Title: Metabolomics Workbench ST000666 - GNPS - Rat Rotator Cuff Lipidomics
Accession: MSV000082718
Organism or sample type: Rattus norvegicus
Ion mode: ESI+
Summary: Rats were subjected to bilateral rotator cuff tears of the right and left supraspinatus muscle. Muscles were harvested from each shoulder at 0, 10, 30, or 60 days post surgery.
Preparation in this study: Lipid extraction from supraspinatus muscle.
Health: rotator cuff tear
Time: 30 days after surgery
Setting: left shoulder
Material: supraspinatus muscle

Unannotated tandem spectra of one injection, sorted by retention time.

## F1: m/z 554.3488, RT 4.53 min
{"mz_array": [217.0182, 291.2038, 303.3033, 305.2299, 321.3154, 338.3450, 344.3461, 360.3227, 383.3342, 385.2725, 396.3926, 435.3498, 552.3057, 554.3513], "intensity_array": [999, 24, 25, 43, 47, 220, 83, 40, 24, 194, 87, 123, 25, 99]}

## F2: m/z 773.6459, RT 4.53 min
{"mz_array": [184.0732, 185.0761, 217.0182, 360.3242, 376.2883, 394.2982, 436.3109, 554.3545, 697.6580, 773.6471], "intensity_array": [121, 22, 68, 673, 68, 27, 999, 24, 38, 619]}

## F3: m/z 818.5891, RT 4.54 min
{"mz_array": [184.0730, 360.3245, 394.3033, 436.3113, 594.3762, 759.4561, 773.5561, 773.6490, 796.5541, 800.5759, 814.5608, 818.5912], "intensity_array": [258, 21, 20, 171, 21, 29, 162, 120, 68, 21, 999, 881]}

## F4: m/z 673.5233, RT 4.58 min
{"mz_array": [184.0726, 195.0353, 353.0638, 560.0563, 578.0791, 632.1708, 673.5290], "intensity_array": [378, 8, 21, 9, 13, 10, 999]}

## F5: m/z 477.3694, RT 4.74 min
{"mz_array": [59.0633, 195.0373, 252.9844, 263.2354, 279.0932, 295.0375, 337.1609, 337.2278, 337.2755, 337.3478, 394.2969, 417.1550, 436.3118, 477.3696], "intensity_array": [506, 59, 64, 35, 98, 65, 52, 35, 999, 37, 35, 27, 80, 439]}

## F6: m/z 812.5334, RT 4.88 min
{"mz_array": [184.0727, 313.2745, 385.2744, 441.9866, 616.1793, 617.1802, 618.0074, 618.1826, 627.5356, 753.4584, 777.5122, 794.5693, 795.5159, 812.5437], "intensity_array": [87, 93, 76, 19, 22, 100, 114, 380, 24, 13, 13, 99, 32, 999]}

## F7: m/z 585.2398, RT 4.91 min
{"mz_array": [195.0338, 207.1358, 211.2034, 277.2141, 333.2450, 385.3465, 399.3653, 403.3575, 417.3721, 423.3510, 427.3567, 445.3309, 445.3693, 585.2386], "intensity_array": [90, 59, 43, 51, 42, 135, 125, 168, 358, 49, 201, 83, 999, 330]}

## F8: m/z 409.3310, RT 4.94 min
{"mz_array": [71.0880, 151.0760, 163.0745, 165.0921, 177.0905, 179.1087, 195.0386, 205.1241, 219.1390, 247.1706, 251.1620, 265.1782, 373.3152, 409.3273], "intensity_array": [101, 359, 131, 234, 266, 135, 166, 98, 116, 98, 125, 113, 103, 999]}

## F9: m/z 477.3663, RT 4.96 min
{"mz_array": [59.0637, 151.0752, 177.0899, 191.1080, 205.1212, 221.0884, 397.3564, 409.3340, 415.0630, 415.2023, 415.2977, 415.3556, 427.3660, 445.3701], "intensity_array": [537, 153, 165, 124, 106, 72, 81, 410, 73, 298, 140, 999, 96, 150]}

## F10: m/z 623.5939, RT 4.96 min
{"mz_array": [59.0634, 286.2471, 371.0470, 397.3499, 403.3540, 415.2042, 415.3265, 415.3604, 445.3699, 449.3594, 477.3774, 477.3978, 477.4333, 605.4638], "intensity_array": [322, 448, 171, 225, 203, 402, 314, 804, 335, 265, 999, 436, 226, 166]}

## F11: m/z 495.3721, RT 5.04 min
{"mz_array": [59.0640, 259.0602, 274.9785, 292.9913, 304.3130, 338.9678, 339.2285, 339.2902, 339.3395, 419.3469, 425.2663, 425.3385, 425.3991, 435.3500], "intensity_array": [34, 48, 42, 36, 31, 37, 50, 999, 90, 31, 112, 771, 101, 44]}

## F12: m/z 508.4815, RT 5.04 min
{"mz_array": [59.0624, 339.2917, 339.3150, 381.3524, 425.2617, 425.3401, 425.3589, 449.3654, 491.4290, 495.1163, 495.2326, 495.3136, 495.3659, 508.4874], "intensity_array": [432, 999, 166, 140, 137, 818, 246, 141, 123, 142, 118, 254, 248, 712]}
